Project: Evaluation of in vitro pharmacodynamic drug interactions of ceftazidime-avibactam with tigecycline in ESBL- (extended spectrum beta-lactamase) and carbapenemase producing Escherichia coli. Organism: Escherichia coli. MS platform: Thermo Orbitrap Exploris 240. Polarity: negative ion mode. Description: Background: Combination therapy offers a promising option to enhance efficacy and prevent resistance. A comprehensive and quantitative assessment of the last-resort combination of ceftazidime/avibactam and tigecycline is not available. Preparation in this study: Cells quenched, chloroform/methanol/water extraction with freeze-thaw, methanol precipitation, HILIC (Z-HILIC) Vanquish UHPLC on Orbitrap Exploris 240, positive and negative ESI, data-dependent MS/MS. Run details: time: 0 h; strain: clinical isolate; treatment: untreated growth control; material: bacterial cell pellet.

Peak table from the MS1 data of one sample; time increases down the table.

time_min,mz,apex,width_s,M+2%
13.46,261.8350,1.4e5,4,-
13.46,254.8945,1.3e5,4,-
13.46,236.8839,1.1e5,4,-
13.48,197.8856,1.9e5,6,-
13.48,97.9596,1.6e5,6,-
13.48,352.8334,1.3e5,5,-
13.49,285.0108,2.9e5,6,-
13.49,254.9112,2.4e5,6,-
13.50,83.0252,5.6e5,16,-
13.50,106.0412,4.1e5,3,-
13.50,96.9696,3.6e5,4,-
13.50,96.9473,1.2e5,7,-
13.50,348.9032,1.1e5,6,16
13.51,195.9923,1.3e6,4,-
13.51,274.8725,1.2e5,3,-
13.51,822.6265,1.1e5,8,-
13.52,61.0182,1.9e6,5,-
13.52,195.9060,1.1e6,4,3
13.52,236.9530,8.0e5,16,3
13.52,295.0859,5.2e5,4,-
13.52,192.9116,3.4e5,4,-
13.52,196.8951,2.7e5,2,-
13.52,311.0445,2.4e5,3,-
13.52,205.0355,1.9e5,4,-
13.52,236.9882,1.8e5,2,-
13.52,287.0887,1.4e5,4,-
13.52,265.1481,1.3e5,3,-
13.52,273.8912,1.1e5,3,-
13.53,133.0144,1.1e6,17,-
13.54,141.0171,2.0e6,4,-
13.54,116.9287,6.5e5,16,-
13.54,147.0301,1.6e5,9,-
13.55,386.0168,1.9e5,8,-
13.57,65.0146,3.0e5,7,-
13.58,208.9348,4.8e5,24,-
13.60,141.0171,2.0e6,8,-
13.60,235.9538,2.2e5,24,-
13.62,96.9697,4.0e5,76,-
13.63,258.0386,2.8e5,9,-
13.67,189.0407,1.8e5,7,-
13.68,65.0146,2.1e5,4,-
13.69,141.0171,2.0e6,4,-
13.69,61.0182,1.9e6,12,-
13.71,194.9060,2.0e6,11,-
13.71,184.9859,6.7e5,7,2
13.71,313.9312,2.5e5,20,-
13.72,61.0182,1.8e6,3,-
13.72,286.9122,2.1e5,21,-
13.72,187.0250,1.4e5,7,-
13.72,232.9249,1.4e5,21,-
13.74,179.0384,1.8e5,19,-
13.76,146.9661,3.6e5,16,-
13.76,65.0146,2.8e5,9,-
13.77,278.0007,1.9e5,24,-
13.80,808.9572,2.2e5,10,-
13.81,250.9818,2.2e5,24,-
13.82,210.9318,2.1e5,24,-
13.82,809.2916,1.4e5,9,-
13.83,61.0182,1.8e6,4,-
13.83,156.9911,3.6e5,17,-
13.83,808.6229,2.1e5,9,-
13.86,429.0883,3.7e5,22,12
13.87,340.1131,1.8e5,6,-
13.89,83.0252,5.4e5,21,-
13.89,165.0195,3.9e5,34,-
13.89,106.0412,3.5e5,3,-
13.89,65.0146,2.6e5,12,-
13.91,194.9060,2.2e6,6,-
13.91,274.1411,4.3e5,5,-
13.93,195.9923,2.9e5,4,-
13.93,306.0768,2.2e5,16,7
13.93,449.1062,1.2e5,11,-
13.95,149.0094,2.4e5,9,-
13.96,61.0182,2.1e6,4,-
13.96,191.0200,6.9e5,8,-
13.96,390.1659,3.0e5,5,-
13.96,426.0229,2.8e5,11,-
13.96,205.0356,2.1e5,9,-
13.96,487.1355,1.1e5,6,-
13.97,505.9888,1.6e6,9,3
13.97,411.1504,8.8e5,7,-
13.97,427.1242,3.7e5,7,10
13.97,445.0881,2.9e5,6,36
13.97,779.3425,2.0e5,4,13
13.97,489.0934,1.6e5,6,-
13.98,263.4756,2.3e5,10,-
13.98,801.3251,1.2e5,6,-
14.00,73.0296,5.4e5,35,-
14.00,236.9882,2.3e5,7,-
14.00,433.1323,1.4e5,10,-
14.01,61.0182,2.0e6,2,-
14.01,89.0245,4.2e5,74,-
14.02,527.9707,1.3e5,13,-
14.03,61.0182,2.0e6,5,-
14.05,194.9061,2.3e6,6,-
14.07,208.9348,5.3e5,12,-
14.08,210.9319,2.1e5,12,-
14.09,61.0183,1.8e6,3,-
14.09,156.9911,3.5e5,7,-
14.10,402.0117,3.4e5,7,-
14.11,272.8835,4.1e5,11,-
14.11,286.9122,2.0e5,11,-
14.12,141.0171,1.9e6,4,-
14.12,61.0183,1.9e6,5,-
14.12,313.9313,2.8e5,11,-
14.12,65.0146,2.4e5,4,-
14.13,275.0887,2.0e5,6,-
14.15,337.0782,1.3e5,12,-
14.16,116.9287,5.1e5,16,-
14.16,127.0015,1.8e5,10,-
14.18,156.9911,3.4e5,40,-
14.18,604.0700,1.2e5,6,-
14.20,620.0534,1.3e5,6,-
14.21,106.0412,5.1e5,3,-
14.21,65.0146,3.0e5,17,-
14.23,172.9581,6.7e5,13,-
14.25,133.0144,2.1e6,11,-
14.25,277.1017,1.2e5,13,-
14.26,261.1278,3.7e5,16,-
14.26,162.0982,1.8e5,9,-
14.26,539.3885,1.6e5,7,-
14.26,395.2337,1.2e5,9,-
14.27,359.2571,1.9e5,8,-
14.27,180.1218,1.6e5,9,-
14.27,533.3685,1.3e5,6,-
14.28,133.0144,2.1e6,8,-
14.28,136.0996,6.7e5,5,-
14.28,178.1214,5.9e5,9,-
14.28,381.2391,2.4e5,9,-
14.28,131.0828,1.9e5,9,-
14.28,375.2189,1.2e5,9,-
14.28,575.3652,1.2e5,8,-
14.29,61.0182,2.0e6,8,-
14.29,172.9582,6.4e5,11,-
14.29,73.0296,4.6e5,15,-
14.29,742.0682,3.3e5,7,8
14.30,155.0020,6.9e5,26,-
14.31,119.0172,2.4e5,71,-
14.32,184.9859,4.9e5,45,-
14.33,106.0412,2.2e5,3,-
14.35,141.0171,1.7e6,2,-
14.36,61.0182,1.9e6,3,-
14.37,146.9662,4.9e5,24,-
14.41,260.0778,1.2e5,6,-
14.43,157.0145,1.5e5,3,-
14.45,89.0246,3.4e5,4,-
14.46,61.0182,1.9e6,7,-
14.47,175.0251,1.1e6,6,1
14.47,157.0145,2.2e5,4,-
14.49,65.0146,2.5e5,5,-
14.50,83.0252,5.7e5,20,-
14.50,173.1047,3.3e5,8,-
14.52,133.0145,2.4e6,3,-
14.52,194.9061,2.1e6,6,-
14.54,136.8919,1.3e5,17,-
14.55,78.9592,4.8e5,4,-
14.56,134.8949,4.3e5,8,-
14.56,195.9061,3.8e5,10,-
14.56,305.0691,2.2e5,7,-
14.56,611.1449,2.1e5,7,7
14.57,191.0201,4.5e5,6,-
14.57,205.0357,2.0e5,6,-
14.57,244.9527,1.3e5,4,-
14.57,192.9117,1.3e5,11,-
14.58,166.9754,8.5e5,4,-
14.60,442.0178,3.0e5,8,-
14.61,228.0517,4.5e5,8,-
14.61,61.9891,1.4e5,3,-
14.62,73.0296,4.3e5,3,-
14.62,482.9619,2.2e5,12,-
14.63,246.0622,1.1e6,8,-
14.65,150.1153,2.0e5,9,-
14.66,189.0407,1.0e6,11,-
14.66,172.9582,7.8e5,18,-
14.66,106.0412,5.1e5,4,-
14.66,233.1217,2.9e5,11,-
14.66,325.0840,2.3e5,8,10
14.67,61.0182,1.9e6,7,-
14.67,73.0296,4.2e5,2,-
14.67,319.0638,1.8e5,8,-
14.69,227.1016,2.4e5,11,-
14.69,160.0826,1.2e5,9,-
14.72,146.9662,7.9e5,13,-
14.73,60.0174,2.4e6,2,-
14.73,61.0181,1.9e6,2,-
14.74,141.0171,1.6e6,7,-
14.74,106.0412,3.3e5,3,-
14.77,133.0145,2.1e6,6,-
14.78,60.0174,2.3e6,2,-
14.78,61.0182,1.8e6,3,-
14.78,65.0146,2.2e5,9,-
14.81,402.9957,1.9e5,7,-
14.82,579.0273,7.0e5,6,5
14.82,601.0093,1.3e5,6,-
14.83,289.0102,1.4e5,5,-
14.84,61.0183,1.8e6,4,-
14.84,179.0384,1.8e5,18,-
14.90,141.0171,1.7e6,5,-
14.90,83.0252,5.5e5,9,-
14.90,65.0146,2.7e5,10,-
